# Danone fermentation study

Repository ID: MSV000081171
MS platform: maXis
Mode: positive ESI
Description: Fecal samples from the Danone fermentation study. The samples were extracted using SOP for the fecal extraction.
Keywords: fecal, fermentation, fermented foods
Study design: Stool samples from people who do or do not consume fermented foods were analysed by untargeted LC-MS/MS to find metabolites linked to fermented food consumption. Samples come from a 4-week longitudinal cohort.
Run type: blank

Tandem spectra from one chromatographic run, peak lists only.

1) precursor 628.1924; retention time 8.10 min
149.044|13
167.053|20
223.063|100
225.043|70
226.038|18
233.172|12
281.050|19
285.009|71
297.082|26
299.060|75
300.074|14
301.059|17
355.069|81
356.077|13
357.066|23
359.030|23
371.102|92
372.111|23
373.097|17
429.083|16
445.119|27
446.121|15

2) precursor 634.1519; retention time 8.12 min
75.047|6
87.043|15
142.950|6
226.041|7
227.037|9
269.238|9
283.034|7
283.266|6
287.001|8
299.063|12
300.075|9
307.096|7
355.070|10
356.065|16
357.065|12
358.068|16
372.095|12
373.096|15
374.098|11
375.087|7
631.406|7
634.151|100

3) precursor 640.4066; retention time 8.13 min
81.031|5
87.044|21
91.074|6
101.096|5
115.070|5
140.076|5
166.094|6
198.129|6
200.114|4
229.148|8
311.292|5
325.200|5
337.098|18
540.954|5
617.415|7
637.423|4
637.485|4
637.551|5
637.933|27
638.433|38
638.578|5
640.410|100

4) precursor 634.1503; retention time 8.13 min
87.042|69
117.094|22
200.122|20
225.049|20
225.075|17
262.257|20
275.172|17
301.142|19
334.232|17
337.112|32
358.088|21
365.148|29
372.094|19
374.097|18
612.958|16
629.874|17
631.440|34
631.576|37
632.412|24
632.448|20
632.587|17
634.149|100

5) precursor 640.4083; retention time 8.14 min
79.069|4
87.041|21
145.080|5
200.122|11
258.163|5
259.166|4
283.264|4
287.179|4
303.194|4
337.108|5
357.281|4
358.275|4
515.318|4
591.383|4
637.520|7
637.558|5
637.601|6
637.937|24
638.435|16
638.544|6
638.629|4
640.412|100

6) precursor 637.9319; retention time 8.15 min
87.043|100
186.097|11
200.121|19
203.129|21
215.146|10
229.114|12
258.164|10
283.260|15
284.705|12
309.358|11
357.279|13
365.131|11
573.393|12
603.415|13
614.630|10
617.088|10
634.384|10
635.166|33
635.404|12
635.461|18
636.388|11
637.933|58

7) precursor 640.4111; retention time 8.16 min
81.028|3
87.044|30
89.062|2
101.097|2
133.085|3
188.102|2
200.120|5
203.127|4
229.162|2
230.145|2
258.165|6
261.178|2
316.702|2
397.389|2
631.555|2
632.389|2
637.542|6
637.932|26
638.351|3
638.433|11
638.540|5
640.410|100

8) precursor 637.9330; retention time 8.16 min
87.042|100
124.932|12
145.085|14
200.126|36
203.081|20
203.125|29
227.954|9
279.180|12
283.265|10
311.371|11
337.116|9
357.276|11
392.981|11
469.731|14
475.291|14
533.349|11
617.423|11
617.955|9
633.561|10
635.144|24
635.949|19
637.936|96

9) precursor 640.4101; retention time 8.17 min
81.029|2
87.042|22
88.046|2
124.073|2
145.084|2
200.123|6
203.130|3
211.139|3
229.141|6
233.179|2
255.154|2
258.161|2
338.106|4
617.401|4
617.900|2
637.393|2
637.530|6
637.846|3
637.932|26
638.440|12
638.539|3
640.411|100

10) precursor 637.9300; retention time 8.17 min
81.027|15
87.042|81
117.089|12
145.086|9
164.927|10
184.886|13
200.121|17
203.127|11
229.139|10
233.180|17
258.161|15
316.706|13
322.265|11
417.244|10
617.403|11
618.419|20
634.429|10
634.503|23
635.155|16
635.447|14
636.154|10
637.927|100

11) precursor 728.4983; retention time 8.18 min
115.075|5
117.089|14
175.134|8
176.135|4
186.132|4
187.128|4
197.117|4
215.145|6
244.164|6
291.215|6
302.205|6
337.102|14
563.378|5
621.413|5
685.461|5
724.601|12
725.489|11
725.611|10
725.839|7
726.017|36
726.522|16
728.501|100

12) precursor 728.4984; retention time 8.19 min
81.029|3
87.042|4
101.095|4
117.090|11
175.131|7
215.142|8
233.174|3
244.162|4
255.149|2
259.847|3
273.186|6
291.219|5
337.105|5
360.746|3
724.614|4
725.498|6
725.597|3
725.843|4
726.017|19
726.187|5
726.523|18
728.500|100

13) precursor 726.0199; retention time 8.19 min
87.044|20
99.080|20
101.095|20
117.091|70
175.131|65
215.143|22
224.170|13
233.184|17
244.166|18
255.162|13
273.189|28
291.217|16
302.715|12
337.112|12
338.116|13
365.132|27
398.268|18
603.399|12
621.416|14
640.931|20
723.534|30
723.604|100

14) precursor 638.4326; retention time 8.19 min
81.028|25
87.042|93
99.077|29
184.070|20
200.121|88
203.125|35
229.140|33
247.829|20
256.180|21
325.209|20
337.105|47
372.212|28
437.246|19
438.265|19
588.277|20
617.397|20
617.909|30
635.410|23
636.155|36
636.475|20
636.597|21
638.433|100

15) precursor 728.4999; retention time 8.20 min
81.033|2
117.089|12
175.131|2
186.126|4
215.144|6
233.173|2
273.198|2
291.212|3
337.105|4
389.256|2
545.364|2
646.925|1
685.415|2
717.492|2
718.024|2
724.582|2
725.501|4
725.829|3
726.023|18
726.144|2
726.528|16
728.499|100

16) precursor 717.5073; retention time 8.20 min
81.030|15
101.097|7
117.090|100
131.027|7
135.100|14
175.132|35
186.122|34
215.125|7
215.144|9
216.149|7
233.176|24
244.170|42
273.191|14
291.220|15
302.209|11
306.281|17
314.200|7
365.128|9
462.531|7
487.318|7
505.349|8
621.417|9

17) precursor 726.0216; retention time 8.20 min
87.048|25
99.079|36
108.084|22
117.089|64
137.110|22
175.128|23
233.181|90
270.699|19
291.214|23
296.179|15
325.874|15
337.106|20
389.775|15
437.337|16
564.020|16
584.911|15
715.518|15
718.009|15
720.104|16
720.573|19
723.594|59
726.018|100

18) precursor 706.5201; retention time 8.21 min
108.084|9
109.099|3
115.076|14
117.089|42
167.134|4
175.132|25
184.074|4
204.147|6
205.100|4
233.176|7
262.211|4
313.272|3
337.103|7
365.137|100
366.086|3
366.134|20
394.035|4
407.310|3
640.415|5
703.563|5
703.631|20
704.628|14

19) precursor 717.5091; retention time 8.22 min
87.045|18
88.048|11
115.075|16
117.090|100
157.099|12
157.122|18
175.134|63
176.136|34
184.073|16
186.126|81
215.146|37
233.172|53
270.706|17
299.733|12
302.223|15
306.289|23
309.226|11
360.241|13
389.261|20
429.271|13
563.360|13
574.422|16

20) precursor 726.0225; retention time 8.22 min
87.043|16
99.075|12
115.075|22
117.090|100
175.132|35
184.072|22
186.121|32
204.145|15
215.150|18
233.179|32
244.162|23
255.168|13
273.186|25
291.218|20
349.258|13
365.137|19
621.423|16
715.025|18
722.593|22
723.542|21
723.607|29
726.026|83

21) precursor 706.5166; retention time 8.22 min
87.038|4
115.075|5
117.089|27
175.132|43
176.144|5
184.072|6
204.151|11
233.173|7
243.111|5
248.115|4
262.198|7
291.214|11
338.112|4
365.136|100
366.132|19
366.162|8
367.142|13
487.978|4
689.497|5
703.634|33
704.480|4
704.626|21

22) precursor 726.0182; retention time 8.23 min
81.030|14
87.042|15
99.079|24
101.091|16
117.089|100
157.099|13
175.129|40
233.171|22
273.181|13
331.205|15
337.104|21
365.121|19
389.244|13
564.405|14
621.412|13
685.428|14
722.538|15
722.585|51
723.528|24
723.593|29
724.509|14
726.018|83

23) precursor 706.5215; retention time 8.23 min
83.084|9
87.040|5
101.102|5
115.070|7
117.090|38
118.091|6
135.103|9
137.099|5
175.132|44
184.075|26
195.001|7
233.176|7
265.146|6
291.224|12
309.278|5
313.200|6
337.120|6
365.086|7
365.135|100
366.146|20
703.479|7
703.626|22

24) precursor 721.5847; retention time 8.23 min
108.082|13
115.072|14
117.088|34
157.120|13
175.130|44
186.122|31
216.137|11
233.178|16
255.158|14
273.186|14
291.210|16
302.195|11
331.210|14
337.107|21
389.246|16
429.282|20
525.851|11
554.344|11
563.380|15
685.460|11
718.812|16
721.586|100

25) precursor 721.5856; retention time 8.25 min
81.032|14
101.097|10
117.090|65
157.127|6
172.073|7
175.131|26
183.082|7
186.123|21
215.144|22
233.172|18
247.829|7
291.224|10
331.732|12
337.102|7
367.268|11
382.272|7
438.290|6
656.764|7
679.453|8
718.564|7
718.810|10
721.584|100

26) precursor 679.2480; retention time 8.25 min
337.065|4
337.105|62
338.108|11
364.162|3
365.135|100
366.138|18
536.554|3
645.633|3
677.405|4

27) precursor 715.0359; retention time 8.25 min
81.028|14
99.079|20
115.073|12
117.090|100
118.098|13
175.135|56
182.084|11
184.073|21
186.126|14
215.147|35
233.174|26
244.167|30
255.151|11
269.185|10
273.191|13
291.210|13
306.284|14
337.104|23
365.137|11
455.102|12
612.425|13
633.214|10

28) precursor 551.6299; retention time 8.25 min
87.046|21
190.902|15
267.247|13
268.288|11
298.345|37
337.108|29
343.197|10
346.795|13
371.092|15
373.093|12
385.800|10
398.798|10
425.132|10
425.403|11
447.261|12
530.482|10
531.477|14
532.446|13
548.632|12
549.775|13
550.086|14
551.636|100

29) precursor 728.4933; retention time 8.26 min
99.078|7
101.094|4
108.085|4
117.091|13
166.125|4
175.137|12
184.072|4
186.128|5
291.213|4
302.207|6
313.270|4
337.103|4
365.136|4
371.242|4
390.267|4
717.514|4
725.003|4
725.823|4
726.017|12
726.165|6
726.513|18
728.497|100

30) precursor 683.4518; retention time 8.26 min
109.106|11
121.104|9
133.093|8
186.914|8
189.167|8
231.165|10
260.936|8
337.106|60
338.111|39
360.944|9
364.999|9
365.096|9
365.137|64
366.140|100
367.145|28
381.391|8
639.994|8
644.610|11
645.617|16
680.469|20
681.216|10
683.451|34

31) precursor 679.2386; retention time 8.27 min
337.105|48
338.106|4
365.135|100
366.135|12
367.139|3
536.543|9
537.490|4
677.398|4

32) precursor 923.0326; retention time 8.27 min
175.987|9
185.948|11
229.920|12
236.955|9
245.937|10
247.932|28
250.913|9
319.934|17
321.930|25
341.937|9
433.943|19
451.956|9
453.947|8
454.932|9
545.964|9
565.964|35
657.963|13
675.974|14
677.976|52
678.964|16
789.990|100
790.996|12

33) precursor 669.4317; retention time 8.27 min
81.029|8
87.043|15
115.075|4
156.092|3
157.115|4
166.126|4
193.144|4
200.119|6
203.138|4
258.158|9
287.171|5
298.719|3
311.294|7
351.754|4
365.142|3
517.263|4
611.400|4
655.612|4
666.949|26
667.455|33
667.534|5
669.433|100

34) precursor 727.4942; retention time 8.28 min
87.044|20
99.078|14
101.094|25
108.086|12
115.074|18
117.089|12
175.140|27
215.147|14
244.165|16
447.301|18
485.956|12
563.375|11
621.417|17
660.867|15
718.019|12
723.659|15
724.596|15
725.011|31
725.506|31
725.587|11
725.836|38
727.492|100

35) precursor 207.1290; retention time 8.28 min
83.059|17
124.084|4
125.070|9
125.085|6
148.064|7
148.086|49
149.090|6
150.085|4
165.111|100
166.097|48
167.104|11

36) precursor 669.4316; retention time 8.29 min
81.029|6
87.042|29
117.093|5
145.080|5
163.019|3
175.129|3
200.122|10
203.125|4
204.115|3
213.125|3
229.102|3
229.142|9
258.164|4
337.096|4
399.246|4
417.216|3
619.404|3
646.419|4
666.666|3
666.952|35
667.462|22
669.433|100

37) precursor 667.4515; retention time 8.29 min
81.029|15
87.042|100
117.081|18
200.123|17
229.143|24
244.158|11
256.125|18
258.164|13
283.262|13
311.288|23
425.849|11
523.470|34
524.481|18
592.382|11
594.922|13
645.959|12
647.425|13
664.407|14
664.476|31
664.556|21
665.462|16
667.457|79

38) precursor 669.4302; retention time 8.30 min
81.026|2
87.042|27
117.090|6
157.124|3
157.179|2
175.133|4
200.117|7
203.130|6
229.147|2
258.163|5
261.170|3
316.199|2
337.107|3
480.303|2
646.438|2
646.940|2
666.832|2
666.890|2
666.951|34
667.456|28
667.635|2
669.430|100

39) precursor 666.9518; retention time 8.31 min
87.042|100
117.084|14
157.119|10
175.131|22
196.775|9
203.130|20
266.961|7
417.244|14
435.307|10
494.365|9
523.472|19
646.435|17
646.926|15
661.469|8
663.539|11
664.479|23
664.571|12
664.961|19
666.957|100

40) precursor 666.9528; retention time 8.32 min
81.029|12
87.042|100
117.088|11
145.088|14
197.115|12
198.089|11
200.115|11
203.130|12
229.146|23
258.165|11
287.706|11
476.299|9
487.319|11
523.466|30
617.389|13
646.422|23
661.456|8
663.559|18
664.489|21
664.531|12
665.451|10
666.956|71

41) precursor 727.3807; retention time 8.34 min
87.041|4
108.086|3
117.089|6
175.131|8
337.104|100
338.107|11
725.159|3
725.847|4

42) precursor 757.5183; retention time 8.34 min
81.033|4
87.043|3
117.088|7
164.914|4
184.071|3
233.169|4
241.818|3
291.218|4
292.236|3
309.251|3
360.248|3
365.136|79
366.139|15
429.285|3
445.235|4
454.250|3
480.285|6
652.244|3
746.523|4
755.034|6
755.546|17
757.520|100

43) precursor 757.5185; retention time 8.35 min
108.087|3
117.093|5
131.035|2
161.134|2
175.141|2
184.074|4
233.183|2
244.164|3
337.103|3
365.135|47
366.133|7
443.813|2
445.229|4
473.792|2
704.563|3
747.028|5
747.522|2
754.517|2
754.982|4
755.045|13
755.541|18
757.522|100

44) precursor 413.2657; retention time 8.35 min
164.927|5
185.865|6
187.016|6
189.009|8
253.190|5
286.840|7
295.203|5
301.131|6
303.879|6
309.328|6
350.355|5
395.385|7
411.094|4
411.313|9
411.355|12
413.269|100

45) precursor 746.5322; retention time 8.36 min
81.030|21
99.077|13
117.089|96
175.130|34
186.126|22
215.144|48
248.163|12
256.158|12
270.711|19
273.185|15
302.713|14
313.201|13
337.103|12
409.271|16
438.279|12
505.338|15
737.504|19
743.190|25
743.526|24
743.863|28
744.495|41
744.836|100

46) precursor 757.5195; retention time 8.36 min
81.031|2
87.045|1
117.089|7
175.130|6
184.072|2
184.884|2
186.124|2
215.149|3
233.172|2
244.163|5
302.205|2
313.274|2
337.096|2
365.135|10
476.326|2
480.284|3
561.370|2
746.533|2
753.515|2
755.041|18
755.545|13
757.524|100

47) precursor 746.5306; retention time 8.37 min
81.029|12
117.090|100
159.140|17
175.131|40
186.121|20
215.145|71
215.177|12
233.175|64
244.165|25
273.187|23
331.227|16
337.103|14
563.351|14
669.929|13
679.457|18
706.262|11
743.490|24
743.869|24
744.171|13
744.511|15
744.773|16
744.841|88

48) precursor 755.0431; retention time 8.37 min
87.028|8
117.092|20
157.101|8
175.134|16
198.131|8
233.174|12
244.164|16
277.347|9
291.219|8
331.728|12
337.102|13
342.220|11
360.268|10
365.136|69
366.140|12
371.239|11
380.262|8
667.948|8
744.058|8
752.523|9
753.073|8
755.045|100

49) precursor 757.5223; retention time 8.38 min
81.028|2
117.089|9
175.133|3
215.143|3
233.175|4
244.164|4
247.832|1
273.186|2
302.713|2
365.135|10
366.138|3
447.812|1
480.287|3
563.379|2
679.444|2
747.027|1
754.049|1
755.044|13
755.467|3
755.546|17
755.982|1
757.521|100

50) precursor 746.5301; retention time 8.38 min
81.030|24
117.089|100
118.093|10
175.132|37
186.124|32
215.144|31
233.172|20
244.170|15
273.182|18
313.207|13
371.243|10
487.333|11
554.370|14
661.459|10
737.507|12
743.181|11
743.531|13
743.867|20
744.109|10
744.497|19
744.741|13
744.850|100

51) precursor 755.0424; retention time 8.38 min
81.030|30
117.091|75
133.085|11
175.130|48
232.118|11
233.170|14
233.192|10
237.151|13
244.169|10
285.833|10
292.072|11
328.762|11
365.138|68
366.133|25
441.346|12
447.284|11
483.650|13
743.817|12
746.531|32
751.460|13
752.619|21
755.039|100

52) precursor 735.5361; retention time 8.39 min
87.041|15
117.090|81
175.134|100
176.137|13
204.155|49
231.156|13
233.173|65
267.181|16
273.191|29
280.155|18
291.220|28
331.206|14
349.256|17
360.249|17
409.759|14
421.246|13
438.288|30
467.324|14
496.327|12
505.341|20
621.416|13
733.544|21

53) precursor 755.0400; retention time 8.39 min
117.090|47
175.133|28
215.141|8
244.165|9
273.181|12
291.212|10
313.207|6
331.193|6
331.230|6
337.104|9
365.138|38
366.137|9
371.251|8
395.372|6
661.454|7
717.421|7
738.509|7
746.518|10
747.036|9
752.563|9
753.060|10
755.040|100

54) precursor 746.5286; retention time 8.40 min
99.078|12
117.088|100
157.120|10
175.133|26
186.126|14
215.145|31
233.173|28
244.167|26
273.187|12
337.106|10
389.249|12
409.265|11
409.770|10
621.405|11
737.503|14
738.512|12
743.189|14
743.526|12
743.868|12
744.167|13
744.513|33
744.842|49

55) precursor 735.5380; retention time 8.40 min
81.035|14
101.095|17
108.086|9
115.077|14
117.090|100
146.111|11
157.125|9
175.133|41
233.146|10
233.174|24
262.195|10
267.175|14
291.211|12
300.219|9
337.103|9
357.771|8
365.128|8
467.308|18
467.814|8
468.805|9
689.444|10
733.543|27

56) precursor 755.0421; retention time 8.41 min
117.089|31
118.099|10
164.112|8
175.132|33
186.115|8
186.128|8
215.146|22
233.177|24
291.211|15
365.136|27
366.131|7
452.813|8
480.279|7
679.460|7
737.516|8
746.540|8
747.015|11
747.503|8
751.611|15
752.556|12
753.057|24
755.036|100

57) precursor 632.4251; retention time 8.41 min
137.104|7
153.061|9
157.096|6
176.995|7
206.138|12
233.179|8
235.158|11
291.218|10
319.187|7
322.253|8
329.192|6
355.073|6
365.133|10
369.219|6
469.322|10
574.449|7
587.620|7
629.420|8
629.515|12
629.572|9
629.936|12
632.433|100

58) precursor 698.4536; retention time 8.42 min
81.030|14
87.042|16
117.091|5
124.999|5
184.073|79
185.116|7
203.130|9
249.075|4
258.156|8
313.273|5
345.234|5
357.194|4
384.319|4
415.238|4
524.506|5
582.696|4
603.417|5
676.455|5
695.977|24
696.470|24
696.575|4
698.452|100

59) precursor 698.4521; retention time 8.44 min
81.030|4
87.042|27
117.089|3
145.086|3
184.073|33
185.113|2
200.120|4
203.130|5
229.142|3
258.160|3
311.295|3
337.107|2
460.077|2
533.338|3
649.413|2
675.448|2
695.437|2
695.574|2
695.970|24
696.475|27
696.652|3
698.449|100

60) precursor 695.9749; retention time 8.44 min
81.030|14
87.043|49
115.072|6
163.098|7
198.121|9
203.128|21
224.176|7
226.111|7
233.187|7
261.170|8
281.080|8
313.268|11
340.239|7
355.299|8
365.136|9
384.329|8
394.407|10
418.253|7
675.944|7
693.493|10
693.992|15
695.975|100

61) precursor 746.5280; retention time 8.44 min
81.030|22
115.073|10
117.089|46
175.137|15
186.125|24
215.147|24
233.176|14
244.168|14
273.185|13
291.219|11
337.102|9
389.253|9
621.415|9
719.487|11
735.490|8
743.197|16
743.538|15
743.854|12
744.162|9
744.199|10
744.486|13
744.839|100

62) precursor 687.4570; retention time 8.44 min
76.074|10
87.043|100
89.051|9
99.079|7
108.079|10
117.087|8
118.090|9
133.102|8
145.086|17
175.133|15
177.120|9
184.074|9
200.121|38
201.124|11
203.127|19
227.177|11
229.143|18
233.172|8
332.296|10
341.200|10
685.426|19
685.466|9

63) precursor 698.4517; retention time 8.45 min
81.030|3
87.043|16
157.123|2
168.071|2
184.073|26
200.120|7
203.131|4
229.138|2
233.173|2
258.161|2
261.173|2
287.183|2
287.688|2
313.271|1
316.198|2
359.197|1
675.446|2
675.953|2
695.974|36
696.478|21
696.630|2
698.453|100
